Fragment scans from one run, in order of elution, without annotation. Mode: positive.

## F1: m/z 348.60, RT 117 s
339.0358=100 281.0367=56 253.0343=46 337.0665=33 225.0562=16 269.0429=14 207.0445=14 331.0421=14 327.0772=14 287.0508=13 323.0656=12 181.0638=12 340.0421=11 204.0256=11 279.0540=10 132.0030=10 311.0404=10 338.0672=9 317.0532=9 247.0366=8 163.0502=8 251.0330=8

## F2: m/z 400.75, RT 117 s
355.0051=100 361.0186=44 376.9982=44 376.9845=38 268.9969=27 375.0029=26 373.0102=20 393.0592=20 356.0003=19 311.0156=18 392.9646=17 378.9987=14 357.0314=14 331.0472=13 375.0491=13 327.0747=13 390.9746=13 368.9975=12 376.0121=12 225.0541=11 394.9624=11

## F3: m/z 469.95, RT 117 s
361.0240=100 354.9998=41 353.0215=23 339.0307=23 375.0110=19 422.9988=18 362.0116=16 317.0507=14 376.9900=13 164.9180=13 439.9839=12 88.9766=12 355.9977=12 367.8012=12 412.9596=12 418.9807=12 390.9719=12 445.9877=12

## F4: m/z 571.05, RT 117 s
361.0160=100 361.0213=93 361.0347=30 361.0027=24 530.0379=17 362.0169=15 339.0384=13 502.9413=13 362.0276=12 502.9539=11 317.0582=11 362.0223=10 496.9368=10 530.0282=10 530.5325=10 339.0488=10 164.9198=9 361.0427=9 496.9274=9 530.0476=9 396.9933=8 397.2031=8

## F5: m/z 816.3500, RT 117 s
699.0508=100 700.0533=15 715.0268=9 361.0186=8 669.0703=5 677.0681=5 701.0491=4 647.0964=4 647.0786=3 691.0678=3 655.0844=3 670.0911=2 376.9900=2 716.0257=2 713.0499=2 656.0908=2 716.0069=1 339.0358=1 678.0583=1 692.0535=1 717.0252=1 735.0222=1

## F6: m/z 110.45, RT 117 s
58.0644=100 59.0710=29 56.0476=11 84.9578=11 71.0590=7 65.0364=5 71.0613=5 84.9643=4 56.9636=3 70.0625=3 71.0637=3 68.0225=3 56.0529=3 70.0661=3 60.0537=3 55.0547=3 55.0516=2 77.0386=2 88.0864=2 60.0776=2 74.0603=2 91.0503=2

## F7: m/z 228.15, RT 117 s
56.0487=100 132.0643=98 102.0534=77 160.0597=49 114.0540=21 86.0586=20 74.0590=18 74.0566=14 58.0644=12 88.0389=12 88.0363=11 189.0863=9 116.0688=8 60.0439=8 55.0537=7 58.0623=7 60.0417=7 57.0516=6 155.0713=6 160.0686=6 133.0713=6 217.0812=5

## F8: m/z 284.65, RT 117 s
132.0643=100 160.0597=70 114.0540=12 86.0586=7 74.0590=5 88.0376=5 102.0534=3 56.0487=3 133.0680=2 161.0612=2 60.0439=2 161.0648=2 133.0648=2 161.0576=2 104.0700=1

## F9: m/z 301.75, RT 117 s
132.0643=100 160.0580=78 161.0630=40 133.0664=37 133.0696=30 114.0510=19 114.0540=16 86.0573=13 74.0590=13 88.0363=9 56.0476=9 114.0570=8 60.0417=8 102.0520=7 134.0674=7 56.0497=7 60.0439=6 115.0577=6 115.0532=5 102.0563=5 162.0622=4 75.0615=4

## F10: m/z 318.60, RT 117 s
315.0790=100 182.0417=17 213.0441=13 316.0815=13 317.0607=12 257.0742=10 271.0522=8 316.0641=2 169.0539=2 239.0617=2 243.0547=1 299.0442=1 316.0591=1

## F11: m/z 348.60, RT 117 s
339.0358=100 281.0320=64 281.0273=56 253.0365=47 337.0613=32 337.0561=30 337.0664=29 269.0406=20 340.0420=17 253.0454=16 207.0384=16 207.0424=15 331.0421=15 207.0465=14 311.0428=14 331.0548=13 331.0497=13 163.0538=13 323.0680=12 204.0236=12 317.0557=12 323.0605=11

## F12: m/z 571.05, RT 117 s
361.0160=100 339.0358=22 362.0196=20 502.9538=20 317.0607=19 530.0378=18 496.9367=13 339.0513=12 353.0215=10 396.9876=9 315.0691=9 195.0668=9 497.9323=9

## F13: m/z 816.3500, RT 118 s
699.0582=100 700.0533=17 669.0811=11 361.0186=11 715.0230=10 677.0680=9 647.0964=7 699.0211=6 691.0530=5 655.0807=4 701.0490=4 713.0499=3 716.0219=3 376.9954=2 670.0801=2 648.0931=2 678.0765=2 717.0477=2 735.0259=2 697.0590=2 692.0534=2

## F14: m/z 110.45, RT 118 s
58.0644=100 59.0721=28 56.0476=13 84.9578=9 56.0497=8 71.0590=6 70.0637=5 84.9617=5 65.0376=4 56.0518=3 77.0373=3 74.0603=3 77.0349=2 60.0559=2 84.9643=2 60.0526=2 79.0538=2 60.0787=2 69.0452=2 62.9266=2 56.9625=2 79.0513=2

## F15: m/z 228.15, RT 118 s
56.0487=100 132.0643=92 102.0520=83 160.0580=43 114.0525=27 86.0586=19 86.0560=15 74.0566=13 88.0376=12 74.0590=12 116.0688=10 58.0633=10 60.0439=9 189.0844=8 155.0695=8 114.0465=7 189.0883=7 60.0406=7 133.0696=6 114.0600=6 155.0730=5 58.0665=5

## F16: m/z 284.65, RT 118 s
132.0643=100 160.0597=81 114.0525=13 86.0586=9 74.0578=7 88.0389=5 60.0417=3 102.0548=3 133.0664=3 60.0439=3 56.0487=3 161.0648=2 104.0685=1 247.0917=1

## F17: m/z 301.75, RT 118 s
132.0643=100 160.0597=65 133.0664=32 161.0612=29 161.0648=27 114.0540=15 74.0578=14 86.0573=14 56.0476=8 88.0376=8 115.0547=7 60.0428=7 56.0497=6 102.0534=6 162.0640=5 102.0506=5 134.0690=5 75.0615=4 88.0416=4 134.0642=4 87.0630=4 294.1003=3

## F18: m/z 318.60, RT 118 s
315.0815=100 182.0417=12 316.0815=12 213.0441=10 317.0607=9 257.0742=7 271.0499=7 316.0666=2 169.0521=1 239.0639=1 299.0417=1 243.0547=1 299.0466=1

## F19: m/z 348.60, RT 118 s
339.0384=100 281.0320=68 253.0387=46 337.0561=35 317.0582=27 331.0548=24 323.0630=20 340.0395=18 207.0404=17 311.0478=15 287.0531=15 269.0475=15 225.0457=13 271.0475=13 213.0462=12 163.0520=12 181.0638=12 204.0236=11 322.0797=10 338.0698=9 151.0490=9 279.0492=9

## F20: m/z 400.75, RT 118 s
355.0024=100 361.0160=36 375.0137=34 376.9927=33 269.0014=28 393.0592=19 327.0721=18 375.0490=17 356.0029=17 373.0074=17 357.0261=16 311.0107=15 339.0151=14 287.0531=13 287.0103=13 326.9655=13 345.9855=13 372.9966=13 73.0441=10 295.0496=10 308.9740=10 331.0421=10

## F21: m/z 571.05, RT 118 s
361.0160=100 361.0213=95 361.0026=25 502.9570=17 362.0249=17 339.0358=16 496.9336=15 530.0378=15 502.9444=15 396.9876=15 317.0557=14 502.9381=13 480.9510=13 518.9303=12 530.5356=12 315.0616=12 315.0741=12 339.0435=12 362.0302=12 480.9664=12 516.9399=12 532.9084=12

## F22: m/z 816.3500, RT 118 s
699.0545=100 700.0569=19 361.0160=13 669.0703=12 715.0305=12 647.0928=10 677.0680=10 691.0566=7 655.0878=6 701.0602=5 713.0311=4 716.0369=4 678.0802=3 339.0332=3 670.0764=3

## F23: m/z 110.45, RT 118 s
58.0634=100 59.0711=27 71.0591=12 56.0477=9 84.9580=8 65.0377=7 84.9606=5 55.0527=5 60.0788=5 70.0627=4 77.0350=4 60.0549=4 70.0662=2 79.0515=2 56.9626=2 85.0434=2 68.0226=2 86.0588=2 79.0540=2 85.0512=2 102.0522=2 83.0589=2

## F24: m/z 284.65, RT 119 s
132.0645=100 160.0600=80 114.0527=13 86.0588=10 88.0378=6 74.0592=5 60.0429=3 133.0666=3 56.0477=3 161.0632=3 102.0522=3 104.0687=2 247.0943=1 247.0899=1

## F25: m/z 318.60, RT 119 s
315.0821=100 316.0821=12 182.0402=12 213.0445=10 317.0612=8 257.0747=8 271.0526=6 316.0671=2 169.0542=1 239.0643=1 243.0551=1 299.0447=1

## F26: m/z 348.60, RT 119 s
339.0390=100 281.0277=63 337.0645=38 253.0392=36 337.0515=22 331.0503=21 317.0562=21 269.0456=18 207.0428=16 323.0661=14 340.0349=13 287.0489=13 181.0660=12 271.0526=12 213.0445=11 225.0545=11 311.0359=11 311.0458=11 203.0726=10 149.9832=10 279.0497=10 288.0606=10

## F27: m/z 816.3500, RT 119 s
699.0520=100 700.0582=19 361.0166=19 669.0714=16 647.0939=11 715.0317=10 677.0656=10 715.0167=10 647.1118=9 655.0818=7 691.0615=6 701.0614=5 656.0883=4 362.0175=4 735.0158=4 713.0436=4 339.0390=4 707.0174=4 685.0447=3

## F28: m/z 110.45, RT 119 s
58.0645=100 59.0722=29 56.0477=12 71.0591=10 84.9580=7 65.0388=7 56.0509=6 65.0354=5 60.0538=4 59.0657=4 79.0527=3 55.0517=3 56.9637=3 70.0638=3 85.0499=3 68.0214=2 56.0530=2 85.0473=2 51.0223=2 67.0524=2 74.0580=2 62.9289=2

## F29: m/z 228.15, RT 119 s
56.0488=100 132.0645=89 102.0522=89 160.0582=53 86.0588=23 114.0512=22 114.0542=21 74.0592=20 88.0378=17 86.0562=17 60.0429=12 189.0847=10 88.0404=10 116.0690=9 155.0698=8 58.0634=7 55.0517=7 60.0451=7 103.0573=7 133.0666=7 155.0733=7 111.0444=6

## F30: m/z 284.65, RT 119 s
132.0645=100 160.0600=80 114.0527=12 86.0588=9 74.0592=6 88.0378=6 102.0536=3 60.0429=3 133.0666=3 161.0632=3 56.0488=3 104.0687=1

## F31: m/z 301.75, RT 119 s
132.0629=100 160.0582=65 161.0615=36 133.0666=33 114.0527=16 86.0588=16 114.0557=13 88.0378=13 74.0580=9 56.0477=8 115.0579=8 162.0625=7 60.0429=7 102.0536=5 115.0549=5 102.0564=5 102.0508=4 134.0660=4 162.0589=4 87.0618=4 162.0679=4 104.0687=4

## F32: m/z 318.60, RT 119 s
315.0821=100 182.0421=14 213.0445=12 316.0821=12 317.0587=9 257.0724=8 271.0503=7 316.0671=2 239.0621=1 169.0542=1 299.0471=1 243.0551=1

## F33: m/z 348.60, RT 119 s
339.0416=100 281.0324=61 253.0369=44 337.0696=35 317.0512=25 323.0661=19 225.0524=18 271.0480=16 287.0584=15 269.0433=14 207.0448=14 331.0580=14 311.0384=14 160.0600=13 338.0549=13 327.0803=12 340.0374=12 251.0312=11 204.0220=11 213.0424=11 181.0641=10 337.0413=10

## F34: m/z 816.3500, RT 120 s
699.0557=100 700.0619=21 669.0787=17 361.0193=14 677.0619=12 647.0939=11 691.0541=10 715.0242=9 655.0854=8 655.1105=7 713.0436=6 701.0614=5 691.0911=5 339.0338=5 670.0740=5 337.0645=4 735.0082=4 691.0320=4 648.0942=3 678.0741=3 653.1000=3

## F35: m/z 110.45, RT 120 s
58.0644=100 59.0721=29 71.0602=13 71.0578=11 56.0477=10 84.9578=9 59.0765=5 65.0365=5 70.0649=5 55.0516=4 60.0537=4 65.0342=4 68.0237=3 77.0374=3 68.0213=3 71.0637=3 77.0349=2 55.0537=2 88.0838=2 91.0530=2 85.0510=2 60.0787=2

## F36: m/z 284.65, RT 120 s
132.0643=100 160.0598=76 114.0526=12 86.0599=8 88.0376=6 74.0591=6 102.0520=3 161.0630=3 102.0549=3 133.0681=3 56.0477=2 60.0439=2 104.0686=1 247.0874=1 247.0918=1

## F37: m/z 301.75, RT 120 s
132.0643=100 160.0598=62 133.0664=40 161.0612=35 114.0526=16 86.0586=15 74.0579=11 88.0363=8 56.0487=8 60.0439=6 115.0547=6 162.0623=6 102.0506=5 134.0675=4 102.0563=4 87.0617=4 87.0630=4 115.0592=4 134.0707=4 162.0658=4 294.1004=3 104.0671=2

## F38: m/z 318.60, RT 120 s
315.0816=100 316.0816=13 182.0399=12 213.0442=10 257.0743=10 317.0608=10 271.0522=6 316.0617=2 239.0618=1 169.0540=1 299.0418=1 243.0547=1

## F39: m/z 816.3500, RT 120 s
699.0584=100 700.0535=21 669.0740=19 361.0161=18 677.0646=17 647.0930=15 647.0787=13 655.0952=11 715.0232=11 691.0643=11 678.0695=9 670.0803=7 339.0385=7 735.0110=7 701.0455=7 713.0351=7 648.0969=6 692.0462=6

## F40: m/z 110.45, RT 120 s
58.0644=100 59.0711=25 71.0590=12 56.0477=8 56.0498=7 60.0559=4 84.9591=4 65.0365=4 60.0526=4 84.9617=3 65.0387=3 70.0637=3 77.0374=3 68.0237=2 55.0516=2 60.0787=2 60.0766=2 55.0537=2 85.0459=2 85.0484=2 92.0456=1 67.0523=1

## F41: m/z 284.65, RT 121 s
132.0643=100 160.0598=75 114.0540=13 86.0586=9 74.0591=6 88.0390=6 102.0535=3 56.0477=3 133.0681=3 60.0439=2 161.0612=2 104.0686=1 247.0896=1 104.0714=1

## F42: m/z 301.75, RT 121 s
132.0643=100 160.0598=67 161.0630=38 133.0664=37 114.0540=20 74.0591=13 86.0586=13 114.0510=12 88.0390=9 56.0477=8 60.0417=8 115.0577=7 88.0363=6 162.0640=6 134.0707=6 102.0535=5 134.0675=5 294.1004=4 134.0642=4 87.0617=4 75.0627=3 162.0587=3

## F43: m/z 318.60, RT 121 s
315.0816=100 182.0418=12 316.0816=11 213.0442=9 317.0608=7 257.0743=7 271.0499=5 271.0615=1 239.0618=1 169.0540=1 299.0418=1

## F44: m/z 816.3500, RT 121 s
699.0510=100 677.0718=22 361.0214=20 700.0497=19 669.0777=18 647.0787=16 691.0643=14 715.0457=12 655.0917=12 715.0157=12 697.0667=10 713.0351=9 670.0839=8 376.9901=7 678.0695=7 339.0436=6 693.0437=6 648.1004=6 671.0582=6 735.0224=5 701.0418=5

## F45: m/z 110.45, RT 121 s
58.0634=100 59.0711=26 71.0590=17 56.0487=8 65.0365=6 60.0537=6 84.9579=5 60.0559=4 70.0649=4 84.9604=3 55.0527=3 62.9289=3 85.0498=2 83.0575=2 77.0374=2 55.0506=2 68.0237=2 68.0214=2 79.0514=2 56.9626=2 88.0838=2 69.0417=2

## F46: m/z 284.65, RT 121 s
132.0644=100 160.0598=72 114.0541=13 86.0600=9 74.0579=6 88.0377=5 161.0630=3 102.0549=3 56.0487=3 60.0428=3 133.0665=3 104.0700=2

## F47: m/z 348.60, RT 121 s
339.0385=100 281.0321=62 253.0322=40 317.0608=36 337.0614=35 323.0606=26 327.0799=24 207.0445=24 271.0523=22 331.0601=21 323.0757=21 311.0430=20 269.0430=20 287.0580=18 340.0344=17 225.0521=17 132.0627=15 213.0401=15 160.0634=13 181.0601=13

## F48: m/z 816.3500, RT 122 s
699.0511=100 361.0161=22 669.0851=20 700.0573=17 647.0824=12 677.0610=11 655.0881=11 691.0643=11 647.0967=11 715.0270=10 713.0389=9 701.0679=6 707.0203=5 697.0705=5 735.0225=5 719.0455=5 648.1077=5 716.0222=5 376.9928=4

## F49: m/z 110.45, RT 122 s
58.0644=100 59.0721=28 71.0590=16 56.0487=9 60.0526=5 65.0365=5 60.0548=5 84.9579=4 70.0638=4 77.0361=3 55.0527=3 68.0237=2 68.0214=2 79.0526=2 67.0534=2 85.0485=2 91.0544=2 77.0398=2 74.0579=2 51.0213=2 88.0851=1 62.9289=1

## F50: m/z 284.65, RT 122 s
132.0644=100 160.0598=78 114.0541=15 86.0587=9 74.0591=7 88.0377=5 133.0665=3 102.0549=3 56.0477=3 60.0439=3 161.0630=3 104.0686=2

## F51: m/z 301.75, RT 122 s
132.0644=100 160.0580=72 161.0613=36 133.0665=34 114.0526=16 114.0556=14 86.0587=14 74.0591=14 56.0477=9 88.0363=7 115.0577=7 56.0498=7 60.0428=6 162.0659=6 162.0623=5 102.0521=5 134.0675=5 87.0604=3 87.0630=3 134.0707=3 294.0981=3 134.0642=3

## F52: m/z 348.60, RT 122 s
339.0385=100 281.0321=65 253.0366=58 337.0640=32 331.0576=23 323.0631=21 317.0508=20 323.0732=20 207.0445=19 327.0773=18 340.0344=17 269.0476=17 225.0542=15 204.0217=15 311.0454=14 251.0353=14 160.0562=13 132.0031=13 326.9656=13 271.0546=12 132.0660=12 322.0622=12

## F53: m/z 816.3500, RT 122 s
699.0511=100 677.0646=23 700.0536=23 677.0793=21 655.0846=20 669.0706=20 361.0161=18 647.1002=15 691.0681=14 715.0195=13 713.0314=13 655.1097=11 675.0900=7 670.0804=7 339.0359=7 648.0969=7 678.0805=6 735.0263=6 701.0568=6 697.0630=6

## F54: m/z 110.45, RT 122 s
58.0644=100 59.0721=28 71.0602=15 56.0477=8 65.0376=6 60.0548=4 85.0484=3 68.0225=3 84.9565=3 70.0626=3 56.0519=3 77.0374=2 84.9591=2 91.0517=2 55.0537=2 70.0649=2 74.0579=2 55.0506=2 69.0428=2 60.0581=2 88.0837=2 62.9266=2

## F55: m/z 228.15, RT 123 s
56.0477=100 132.0627=94 102.0534=78 160.0598=45 86.0573=25 114.0525=20 114.0555=19 74.0566=18 74.0579=18 88.0363=16 58.0644=12 189.0844=11 74.0615=9 107.0483=9 116.0688=9 60.0439=8 149.0577=8 149.0526=8 155.0695=7 111.0428=7 111.0398=7 155.0661=6

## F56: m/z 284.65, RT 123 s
132.0643=100 160.0598=71 114.0525=12 86.0586=10 74.0591=6 88.0376=6 102.0534=4 133.0680=3 60.0428=3 161.0612=3 56.0477=3 133.0648=2 104.0700=1 247.0939=1

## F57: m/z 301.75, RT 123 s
132.0643=100 160.0580=61 161.0612=39 133.0664=36 114.0525=16 86.0573=15 88.0376=11 74.0579=11 56.0487=10 133.0600=8 162.0622=7 102.0520=6 134.0691=6 60.0439=6 115.0577=6 115.0547=6 102.0563=5 87.0656=4 87.0604=4 103.0557=3 294.0980=3 89.0415=3

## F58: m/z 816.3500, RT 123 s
699.0583=100 700.0571=22 677.0681=21 361.0160=20 715.0231=17 669.0740=17 647.0894=16 655.0880=15 691.0568=14 713.0500=10 713.0275=9 678.0730=8 339.0333=8 701.0640=8 735.0146=7 670.0765=7 716.0332=7

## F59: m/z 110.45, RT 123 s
58.0644=100 59.0721=28 71.0602=14 56.0487=9 65.0353=5 60.0537=5 65.0387=4 68.0225=3 70.0649=3 84.9578=3 55.0537=3 77.0374=3 85.0484=2 69.0428=2 70.0626=2 79.0526=2 74.0566=2 69.0463=2 67.0523=2 85.0523=2 79.0501=2 67.0546=2

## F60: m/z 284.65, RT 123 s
132.0643=100 160.0598=76 114.0540=12 86.0586=9 88.0376=6 74.0591=5 102.0534=4 56.0487=3 133.0680=3 60.0428=3 161.0630=2 104.0700=1

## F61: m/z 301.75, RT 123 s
132.0643=100 160.0598=59 161.0612=37 133.0664=34 114.0525=21 86.0586=17 56.0487=13 74.0591=11 88.0376=8 74.0615=7 102.0534=6 60.0417=6 115.0562=6 134.0674=5 162.0640=5 60.0439=5 87.0630=4 115.0607=4 299.1049=3 87.0591=3 134.0723=3 294.1076=3

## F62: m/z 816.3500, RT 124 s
699.0546=100 700.0497=27 677.0681=25 361.0240=25 647.0929=24 669.0776=19 715.0306=18 655.0952=17 691.0531=15 691.0679=14 713.0500=12 713.0312=11 339.0359=9 707.0163=8 735.0299=8 693.0325=7 697.0591=7 656.0764=7 675.0788=7 654.0967=7

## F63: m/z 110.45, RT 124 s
58.0644=100 59.0722=29 71.0590=16 56.0466=7 56.0487=7 65.0376=5 60.0548=5 60.0526=4 70.0638=4 68.0225=3 77.0349=3 55.0516=3 84.9605=3 84.9579=3 72.0422=2 65.0410=2 77.0374=2 71.0637=2 85.0472=2 85.0498=2 74.0591=2 51.0213=2

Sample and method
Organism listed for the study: Water
Preparation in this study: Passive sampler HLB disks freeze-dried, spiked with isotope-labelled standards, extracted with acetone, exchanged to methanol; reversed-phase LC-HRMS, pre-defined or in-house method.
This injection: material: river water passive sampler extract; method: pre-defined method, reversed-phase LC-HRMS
